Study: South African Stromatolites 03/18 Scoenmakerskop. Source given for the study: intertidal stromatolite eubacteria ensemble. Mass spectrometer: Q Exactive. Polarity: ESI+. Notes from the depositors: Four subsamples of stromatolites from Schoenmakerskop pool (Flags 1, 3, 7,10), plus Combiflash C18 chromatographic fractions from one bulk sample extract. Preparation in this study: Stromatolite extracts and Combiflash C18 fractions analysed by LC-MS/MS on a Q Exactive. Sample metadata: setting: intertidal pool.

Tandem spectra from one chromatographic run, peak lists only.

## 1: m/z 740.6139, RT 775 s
[81.070,1]
[85.028,1]
[91.902,2]
[91.907,1]
[108.894,1]
[144.102,9]
[154.034,1]
[162.113,2]
[162.998,1]
[207.251,1]
[236.149,47]
[251.977,1]
[428.339,4]
[440.336,2]
[442.353,4]
[446.346,10]
[454.354,9]
[456.368,2]
[458.348,3]
[460.364,4]
[472.364,20]
[636.339,2]
[653.507,3]
[682.562,100]
[722.599,2]
[740.607,7]

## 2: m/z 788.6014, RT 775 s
[77.012,5]
[163.891,6]
[172.151,7]
[236.150,29]
[266.711,7]
[281.348,9]
[319.226,11]
[390.111,7]
[431.271,9]
[701.533,100]
[714.566,12]
[729.519,8]
[788.598,35]

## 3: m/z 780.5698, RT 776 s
[85.029,4]
[86.097,1]
[113.060,8]
[142.123,2]
[144.102,4]
[236.149,22]
[369.300,1]
[391.282,5]
[393.298,2]
[415.283,2]
[428.315,1]
[437.267,6]
[439.283,1]
[450.301,1]
[480.370,2]
[482.384,3]
[498.380,5]
[500.396,6]
[677.510,2]
[693.507,100]
[706.539,16]
[721.500,2]
[762.624,22]
[780.572,53]

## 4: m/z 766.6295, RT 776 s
[91.904,1]
[113.060,2]
[144.102,8]
[162.113,3]
[236.149,56]
[410.363,1]
[454.353,17]
[472.364,37]
[514.373,1]
[679.515,3]
[708.578,100]

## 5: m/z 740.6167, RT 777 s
[105.895,1]
[122.980,1]
[144.102,8]
[162.113,2]
[236.149,49]
[287.289,1]
[428.337,6]
[442.353,2]
[446.348,10]
[454.353,9]
[458.346,2]
[460.362,5]
[472.364,18]
[576.296,1]
[653.498,2]
[666.541,1]
[682.562,100]

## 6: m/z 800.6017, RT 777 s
[77.979,1]
[80.938,1]
[85.029,3]
[91.904,3]
[113.060,3]
[138.080,1]
[142.124,1]
[319.224,16]
[417.296,3]
[431.277,5]
[644.491,2]
[645.498,8]
[713.533,100]
[726.564,5]
[732.568,9]
[741.527,4]
[800.601,24]

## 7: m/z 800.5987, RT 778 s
[85.029,3]
[113.060,5]
[304.219,2]
[319.225,14]
[417.296,4]
[431.278,6]
[444.307,3]
[458.208,2]
[644.499,2]
[645.494,9]
[663.869,2]
[713.534,100]
[726.561,6]
[732.565,13]
[741.526,4]
[800.602,28]

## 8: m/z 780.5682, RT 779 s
[85.029,4]
[91.905,1]
[113.060,7]
[142.123,2]
[144.102,3]
[236.150,12]
[369.301,1]
[391.283,4]
[393.298,2]
[404.314,1]
[415.286,1]
[420.344,1]
[437.268,6]
[480.368,1]
[482.387,2]
[498.380,4]
[500.396,4]
[516.389,1]
[677.512,2]
[693.507,100]
[706.539,14]
[721.507,2]
[762.625,11]
[780.571,48]

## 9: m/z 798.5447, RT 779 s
[85.029,3]
[97.948,2]
[113.060,5]
[142.123,2]
[143.886,2]
[144.102,2]
[236.150,5]
[367.285,4]
[376.439,2]
[389.267,11]
[391.283,4]
[396.078,2]
[402.293,2]
[408.826,2]
[528.260,2]
[548.554,2]
[642.825,3]
[643.492,95]
[656.523,17]
[711.514,5]
[730.560,100]
[775.534,2]

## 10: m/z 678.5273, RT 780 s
[85.030,3]
[89.061,2]
[113.060,6]
[115.088,2]
[133.087,1]
[283.177,2]
[341.268,4]
[354.303,1]
[363.251,10]
[365.266,1]
[376.282,3]
[392.316,1]
[575.460,1]
[591.460,100]
[604.492,24]
[678.528,56]

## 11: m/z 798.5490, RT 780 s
[85.028,4]
[100.035,2]
[113.060,6]
[142.122,2]
[195.003,2]
[236.149,4]
[255.214,2]
[261.846,2]
[367.286,3]
[389.267,13]
[391.282,4]
[402.298,4]
[502.414,2]
[643.491,100]
[656.526,14]
[711.516,2]
[730.560,90]
[764.643,2]

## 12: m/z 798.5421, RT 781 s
[91.905,3]
[113.060,7]
[142.122,2]
[148.094,2]
[184.070,1]
[195.004,2]
[236.150,3]
[353.660,2]
[367.286,3]
[378.211,2]
[389.267,12]
[391.281,3]
[399.071,2]
[402.297,4]
[643.492,96]
[656.523,19]
[730.560,100]
[790.464,2]

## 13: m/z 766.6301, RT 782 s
[144.102,8]
[162.113,3]
[200.127,1]
[236.150,48]
[410.362,1]
[454.353,18]
[472.364,38]
[679.525,3]
[692.555,2]
[708.578,100]

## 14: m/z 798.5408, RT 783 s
[85.029,4]
[102.976,2]
[113.060,5]
[126.091,1]
[134.110,1]
[142.123,2]
[236.150,2]
[303.295,1]
[367.284,3]
[380.318,2]
[389.265,10]
[391.281,2]
[402.298,2]
[418.327,2]
[499.116,2]
[643.491,100]
[656.522,18]
[730.559,99]

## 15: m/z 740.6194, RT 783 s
[80.115,1]
[91.903,2]
[99.959,1]
[114.890,1]
[144.102,9]
[162.113,2]
[200.129,2]
[210.877,1]
[236.149,54]
[282.013,1]
[294.032,1]
[428.338,6]
[442.355,2]
[446.348,9]
[454.353,9]
[458.344,2]
[460.367,5]
[472.364,18]
[482.822,1]
[653.510,3]
[682.562,100]
[708.583,1]
[722.626,2]

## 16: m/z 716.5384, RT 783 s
[85.029,5]
[95.959,2]
[102.937,2]
[113.060,7]
[162.034,2]
[190.065,3]
[204.122,3]
[236.152,3]
[305.227,4]
[353.269,3]
[375.251,5]
[389.265,3]
[471.772,3]
[534.447,3]
[629.475,100]
[642.510,18]
[658.555,6]
[716.544,52]

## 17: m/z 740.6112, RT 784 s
[91.904,3]
[95.086,1]
[144.102,7]
[162.113,1]
[220.255,1]
[236.150,43]
[428.336,6]
[442.352,2]
[446.346,8]
[454.354,8]
[458.354,1]
[459.387,1]
[460.366,4]
[470.804,1]
[472.364,16]
[474.377,1]
[653.500,2]
[682.562,100]

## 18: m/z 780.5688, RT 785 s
[85.028,4]
[91.906,1]
[113.060,8]
[142.123,2]
[144.102,5]
[236.150,23]
[241.144,1]
[391.281,5]
[393.297,3]
[420.340,1]
[437.266,7]
[480.363,3]
[482.379,3]
[498.377,7]
[500.396,7]
[516.382,3]
[522.734,1]
[677.505,2]
[693.507,100]
[706.539,14]
[721.497,2]
[762.506,1]
[762.623,15]
[780.570,55]

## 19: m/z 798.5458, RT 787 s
[85.029,2]
[86.983,1]
[91.902,2]
[91.907,2]
[113.060,6]
[147.165,2]
[236.150,4]
[367.287,6]
[380.315,2]
[389.267,11]
[391.283,3]
[402.301,2]
[476.333,2]
[483.662,2]
[627.496,3]
[643.492,100]
[656.521,19]
[711.510,3]
[721.111,2]
[730.560,100]

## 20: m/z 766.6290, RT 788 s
[91.905,1]
[144.102,11]
[162.113,3]
[200.128,1]
[236.150,53]
[367.284,1]
[446.348,2]
[454.353,18]
[472.364,37]
[679.528,6]
[692.559,2]
[708.578,100]

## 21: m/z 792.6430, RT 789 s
[83.086,4]
[117.895,3]
[135.116,3]
[144.102,20]
[236.149,77]
[256.313,3]
[454.351,11]
[472.363,17]
[474.381,6]
[480.370,8]
[498.381,11]
[705.552,4]
[734.595,100]
[792.637,30]

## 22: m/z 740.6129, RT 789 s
[75.927,1]
[91.905,2]
[112.012,1]
[144.102,10]
[162.113,4]
[236.150,49]
[309.980,2]
[428.337,6]
[440.338,3]
[446.348,8]
[454.354,7]
[456.366,2]
[458.345,4]
[460.358,7]
[470.342,2]
[472.365,17]
[474.378,3]
[653.514,7]
[666.540,4]
[682.563,100]

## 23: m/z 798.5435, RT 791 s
[85.029,3]
[91.905,4]
[105.027,2]
[105.967,2]
[113.060,6]
[236.149,4]
[299.308,2]
[367.284,3]
[389.267,8]
[392.306,2]
[402.298,2]
[590.313,2]
[643.492,100]
[656.521,21]
[711.503,2]
[730.560,88]

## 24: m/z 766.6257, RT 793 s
[91.904,1]
[144.102,9]
[162.112,2]
[236.150,53]
[446.349,3]
[454.354,17]
[472.364,32]
[498.380,1]
[679.528,22]
[692.557,7]
[708.578,100]
[734.583,1]

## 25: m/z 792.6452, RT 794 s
[102.922,2]
[107.086,2]
[132.014,2]
[144.102,13]
[156.100,2]
[162.113,4]
[227.186,2]
[236.150,64]
[365.073,2]
[427.951,2]
[454.353,7]
[456.367,3]
[472.362,14]
[474.385,8]
[478.357,2]
[480.366,4]
[496.363,4]
[498.380,7]
[500.391,2]
[603.533,3]
[734.593,100]

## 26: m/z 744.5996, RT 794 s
[83.086,3]
[85.029,3]
[91.903,2]
[91.908,1]
[94.878,1]
[95.086,1]
[97.102,2]
[113.060,4]
[140.053,1]
[140.976,1]
[144.102,7]
[158.839,1]
[162.112,6]
[205.133,1]
[236.151,4]
[356.224,2]
[389.273,3]
[403.282,4]
[458.385,100]
[543.507,1]
[657.507,54]
[657.616,3]
[670.537,11]
[744.610,91]

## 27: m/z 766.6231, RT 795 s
[91.904,2]
[144.102,7]
[162.113,3]
[200.128,1]
[218.139,1]
[236.150,53]
[404.349,1]
[410.362,1]
[428.340,2]
[446.349,3]
[454.294,1]
[454.353,19]
[470.348,1]
[472.363,32]
[474.380,1]
[498.384,1]
[679.528,40]
[692.558,12]
[708.578,100]
[734.594,1]

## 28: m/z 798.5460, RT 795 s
[113.060,6]
[142.122,2]
[236.150,6]
[367.286,3]
[389.266,10]
[391.284,3]
[402.295,3]
[643.492,100]
[656.525,20]
[730.561,96]
[730.694,5]

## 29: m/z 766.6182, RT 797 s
[91.904,2]
[95.086,1]
[144.102,8]
[162.113,2]
[200.130,1]
[236.150,52]
[377.300,1]
[404.350,2]
[446.347,3]
[454.353,18]
[472.364,30]
[472.431,2]
[474.382,2]
[498.386,2]
[679.528,61]
[692.558,19]
[708.578,100]

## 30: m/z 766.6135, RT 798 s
[84.081,1]
[91.905,1]
[95.086,1]
[144.102,9]
[162.112,1]
[236.150,54]
[404.352,2]
[428.337,1]
[446.349,3]
[454.353,16]
[472.364,28]
[474.380,2]
[480.370,1]
[568.145,2]
[663.525,2]
[679.528,86]
[692.559,30]
[707.519,2]
[708.578,100]
[734.589,2]

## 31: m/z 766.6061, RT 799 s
[91.901,1]
[91.906,1]
[144.102,8]
[162.112,3]
[236.150,44]
[377.304,2]
[404.350,3]
[446.346,2]
[454.352,15]
[470.352,1]
[472.363,28]
[474.379,3]
[498.375,1]
[530.426,1]
[558.083,1]
[663.529,1]
[679.528,100]
[692.559,29]
[707.534,1]
[708.578,98]
[734.590,2]
[766.596,48]

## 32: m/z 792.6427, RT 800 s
[81.070,2]
[109.101,2]
[139.917,2]
[144.102,10]
[162.112,2]
[236.149,58]
[408.734,2]
[454.353,4]
[456.366,7]
[472.364,8]
[474.379,18]
[478.354,3]
[480.369,4]
[496.363,6]
[498.381,4]
[676.288,2]
[734.594,100]
[760.606,1]
[785.246,1]
[792.638,8]

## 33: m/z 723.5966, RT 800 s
[83.086,1]
[91.903,1]
[95.085,1]
[124.993,1]
[144.102,11]
[145.105,2]
[162.113,3]
[211.179,1]
[236.150,63]
[237.153,19]
[415.330,1]
[442.350,2]
[443.359,2]
[454.354,4]
[455.354,6]
[460.363,2]
[461.371,2]
[468.369,3]
[469.372,6]
[472.364,8]
[473.367,9]
[486.380,8]
[487.383,12]
[499.382,2]
[612.019,1]
[614.759,1]
[649.914,1]
[723.597,100]

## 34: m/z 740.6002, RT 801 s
[135.018,4]
[144.102,12]
[162.112,3]
[178.039,3]
[216.848,4]
[236.149,55]
[236.171,5]
[263.076,3]
[326.737,4]
[428.337,6]
[446.346,11]
[454.352,12]
[458.350,5]
[460.363,7]
[472.366,17]
[653.512,57]
[666.540,20]
[682.562,100]
[708.574,6]
[735.460,4]

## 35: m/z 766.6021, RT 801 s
[91.903,1]
[144.102,5]
[162.114,2]
[236.149,34]
[377.303,2]
[404.348,2]
[428.335,1]
[446.351,2]
[454.352,8]
[470.349,1]
[472.363,18]
[474.378,2]
[663.532,1]
[679.528,100]
[692.560,33]
[708.578,58]
[766.596,42]

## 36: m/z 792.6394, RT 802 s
[85.029,1]
[91.903,2]
[106.124,1]
[139.956,1]
[144.102,9]
[162.113,3]
[211.243,1]
[236.150,56]
[328.908,1]
[454.353,4]
[456.368,9]
[472.363,6]
[474.379,21]
[478.353,5]
[496.362,6]
[498.381,3]
[541.596,1]
[581.926,2]
[733.984,2]
[734.594,100]

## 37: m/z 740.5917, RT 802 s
[109.000,3]
[144.102,9]
[208.901,5]
[236.150,47]
[327.253,4]
[327.822,4]
[397.013,4]
[428.338,10]
[446.345,9]
[454.354,7]
[460.365,6]
[472.364,23]
[653.512,84]
[666.541,30]
[682.445,6]
[682.562,100]
[740.585,40]

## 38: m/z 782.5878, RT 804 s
[85.030,4]
[113.061,5]
[142.125,2]
[144.103,1]
[236.150,7]
[237.156,2]
[391.287,2]
[393.304,1]
[395.318,2]
[413.265,3]
[415.279,4]
[417.296,4]
[498.379,1]
[502.412,2]
[679.529,2]
[695.522,100]
[708.554,15]
[724.599,2]
[764.641,9]
[782.590,51]

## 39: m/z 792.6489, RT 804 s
[91.904,3]
[112.100,1]
[144.102,10]
[146.073,1]
[162.113,3]
[236.150,50]
[244.256,2]
[312.885,2]
[425.516,2]
[454.352,2]
[456.367,10]
[472.364,5]
[474.380,19]
[478.354,6]
[480.368,2]
[493.386,2]
[496.365,4]
[498.377,3]
[637.761,2]
[734.593,100]

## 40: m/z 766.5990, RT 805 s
[91.903,1]
[95.086,1]
[144.102,3]
[236.150,17]
[404.351,3]
[454.352,5]
[472.364,11]
[663.526,1]
[679.528,100]
[692.559,30]
[708.578,33]
[734.599,1]
[766.597,40]

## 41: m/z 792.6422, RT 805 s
[81.070,2]
[85.065,1]
[144.102,11]
[162.112,3]
[202.851,2]
[219.845,2]
[236.150,65]
[272.313,2]
[312.769,2]
[454.357,3]
[456.368,10]
[472.365,4]
[474.379,23]
[478.353,4]
[496.363,9]
[498.377,4]
[734.593,100]
[792.635,6]

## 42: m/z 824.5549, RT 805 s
[250.223,5]
[266.320,6]
[413.265,8]
[413.345,7]
[426.896,6]
[669.507,89]
[682.535,17]
[696.150,5]
[756.575,100]

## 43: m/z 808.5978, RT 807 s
[85.029,4]
[91.905,6]
[98.932,3]
[113.060,7]
[142.122,5]
[236.150,10]
[282.132,6]
[391.282,5]
[439.285,4]
[441.299,4]
[721.539,100]
[734.569,13]
[790.653,7]
[808.605,56]

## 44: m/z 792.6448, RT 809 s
[81.070,2]
[91.902,3]
[144.102,9]
[162.113,3]
[206.976,3]
[236.149,62]
[343.766,2]
[450.271,2]
[454.353,3]
[456.370,14]
[472.363,3]
[474.379,20]
[478.355,4]
[496.365,10]
[498.377,2]
[625.775,2]
[626.996,3]
[734.594,100]
[792.635,8]

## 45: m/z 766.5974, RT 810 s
[144.102,2]
[236.150,11]
[377.304,1]
[404.352,2]
[454.354,3]
[472.364,5]
[663.532,1]
[679.528,100]
[692.559,31]
[708.578,22]
[722.604,2]
[766.597,43]

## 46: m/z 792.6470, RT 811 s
[144.102,10]
[162.113,3]
[203.760,3]
[236.150,64]
[264.992,2]
[315.707,3]
[456.367,12]
[472.361,4]
[474.380,21]
[478.353,5]
[496.364,8]
[532.941,3]
[705.543,3]
[734.593,100]

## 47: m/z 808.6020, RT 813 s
[85.028,3]
[113.060,8]
[142.123,3]
[197.916,2]
[236.150,5]
[391.283,3]
[439.283,3]
[465.296,3]
[591.419,2]
[670.281,3]
[670.720,2]
[721.538,100]
[734.569,14]
[750.638,2]
[790.646,3]
[808.607,50]

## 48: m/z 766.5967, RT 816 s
[91.904,1]
[144.103,1]
[236.150,9]
[404.351,1]
[454.355,3]
[472.365,3]
[663.537,1]
[679.528,100]
[692.559,29]
[708.579,17]
[734.598,2]
[766.596,39]

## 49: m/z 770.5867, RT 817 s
[85.029,5]
[99.948,2]
[113.060,8]
[226.952,6]
[236.150,4]
[322.195,3]
[340.227,3]
[371.118,3]
[403.283,5]
[415.284,3]
[437.260,3]
[683.522,100]
[696.557,12]
[712.603,5]
[770.591,54]

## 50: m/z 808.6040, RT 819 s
[85.029,3]
[91.904,3]
[113.060,8]
[136.872,3]
[142.123,3]
[236.151,4]
[282.131,3]
[304.183,2]
[391.281,4]
[417.299,4]
[419.310,2]
[439.283,3]
[465.299,4]
[514.127,2]
[592.206,2]
[631.985,2]
[721.539,100]
[734.570,15]
[790.662,5]
[808.606,55]

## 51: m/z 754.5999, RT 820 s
[144.102,4]
[162.113,1]
[236.150,24]
[392.353,2]
[442.353,4]
[454.354,4]
[460.363,6]
[472.364,7]
[474.379,2]
[500.397,1]
[651.531,2]
[667.528,100]
[680.560,33]
[696.579,41]
[754.598,45]
